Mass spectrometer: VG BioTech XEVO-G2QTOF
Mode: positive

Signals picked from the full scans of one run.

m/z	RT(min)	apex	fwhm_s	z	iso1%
567.217	6.82	1.3e2	4	-	-
419.258	6.82	1.2e2	3	-	-
295.207	6.82	1.2e2	4	-	-
437.264	6.85	3.6e2	4	-	-
438.272	6.85	2.0e2	3	-	-
268.179	6.85	1.3e2	2	-	-
228.192	6.86	3.7e2	10	-	-
90.506	6.86	3.0e2	5	-	-
691.366	6.86	2.8e2	4	-	-
163.039	6.86	2.3e2	9	-	-
186.979	6.86	2.1e2	11	-	-
283.624	6.88	3.9e2	8	-	-
304.621	6.88	3.7e2	5	-	-
518.316	6.88	2.7e2	4	-	-
151.074	6.88	1.6e2	8	-	-
211.168	6.88	1.2e2	11	-	-
530.314	6.90	3.9e2	8	1	46
996.529	6.90	3.8e2	7	-	-
173.098	6.90	3.5e2	5	-	-
1014.533	6.90	2.0e2	5	-	-
107.086	6.90	1.9e2	4	-	-
939.522	6.90	1.4e2	5	-	-
274.615	6.92	2.4e2	9	-	-
1015.487	6.92	1.6e2	6	-	-
634.327	6.98	1.6e2	9	-	-
148.061	6.98	1.5e2	5	-	-
183.139	6.98	1.4e2	7	-	-
158.153	6.99	3.8e2	5	-	-
158.002	6.99	1.5e2	16	-	-
186.957	6.99	1.2e2	3	-	-
188.960	6.99	1.4e2	7	-	-
265.160	6.99	2.5e2	2	-	-
199.169	6.99	1.9e2	1	-	-
90.500	6.99	1.6e2	1	-	-
447.216	6.99	1.2e2	1	-	-
470.253	7.00	2.3e2	1	-	-
110.021	7.00	2.3e2	2	-	-
516.319	7.00	1.8e2	3	-	-
142.122	7.00	1.4e2	2	-	-
123.078	7.00	1.2e2	2	-	-
139.988	7.01	2.5e2	8	-	-
283.600	7.01	1.4e2	1	-	-
223.064	7.01	2.5e2	3	-	-
128.951	7.01	2.0e2	2	-	-
167.144	7.01	1.7e2	2	-	-
471.271	7.01	2.8e2	2	-	-
279.092	7.01	2.7e2	2	-	-
91.505	7.01	2.1e2	2	-	-
295.226	7.01	1.6e2	1	-	-
223.989	7.01	1.5e2	4	-	-
509.239	7.02	3.5e2	3	-	-
453.263	7.02	3.2e2	3	-	-
436.250	7.02	1.9e2	2	-	-
163.037	7.03	1.9e2	3	-	-
441.299	7.03	1.2e2	2	-	-
417.234	7.03	1.9e2	3	-	-
153.128	7.03	1.9e2	2	-	-
265.154	7.03	1.5e2	2	-	-
472.283	7.03	1.4e2	2	-	-
223.068	7.03	1.3e2	1	-	-
169.980	7.03	1.3e2	3	-	-
149.130	7.03	1.2e2	2	-	-
130.049	7.04	2.5e2	1	-	-
169.082	7.04	2.0e2	3	-	-
128.948	7.04	1.8e2	2	-	-
149.929	7.04	1.6e2	1	-	-
112.519	7.04	1.6e2	2	-	-
279.087	7.04	1.3e2	1	-	-
301.175	7.04	1.3e2	3	-	-
223.169	7.04	1.2e2	3	-	-
184.981	7.04	3.8e2	3	-	-
169.977	7.04	2.4e2	3	-	-
283.171	7.04	1.7e2	5	-	-
154.993	7.04	1.2e2	2	-	-
147.114	7.05	1.2e2	4	-	-
130.964	7.05	1.5e2	2	-	-
158.026	7.05	1.3e2	3	-	-
223.992	7.05	1.2e2	1	-	-
224.159	7.05	1.2e2	3	-	-
167.142	7.06	1.7e2	1	-	-
139.991	7.06	1.7e2	1	-	-
163.041	7.06	1.8e2	3	-	-
171.146	7.06	1.6e2	3	-	-
147.119	7.06	1.2e2	3	-	-
188.954	7.07	1.5e2	3	-	-
295.226	7.07	1.4e2	3	-	-
148.060	7.07	1.2e2	1	-	-
214.089	7.07	2.4e2	4	-	-
186.980	7.07	1.7e2	3	-	-
182.967	7.07	1.4e2	2	-	-
469.262	7.08	2.8e2	2	1	48
130.968	7.08	2.0e2	3	-	-
195.992	7.08	1.3e2	4	-	-
156.992	7.09	1.6e2	1	-	-
156.989	7.09	1.9e2	1	-	-
147.116	7.09	1.5e2	2	-	-
148.058	7.09	1.3e2	4	-	-
186.985	7.09	1.2e2	2	-	-
90.506	7.10	3.6e2	1	-	-
184.990	7.10	2.2e2	1	-	-
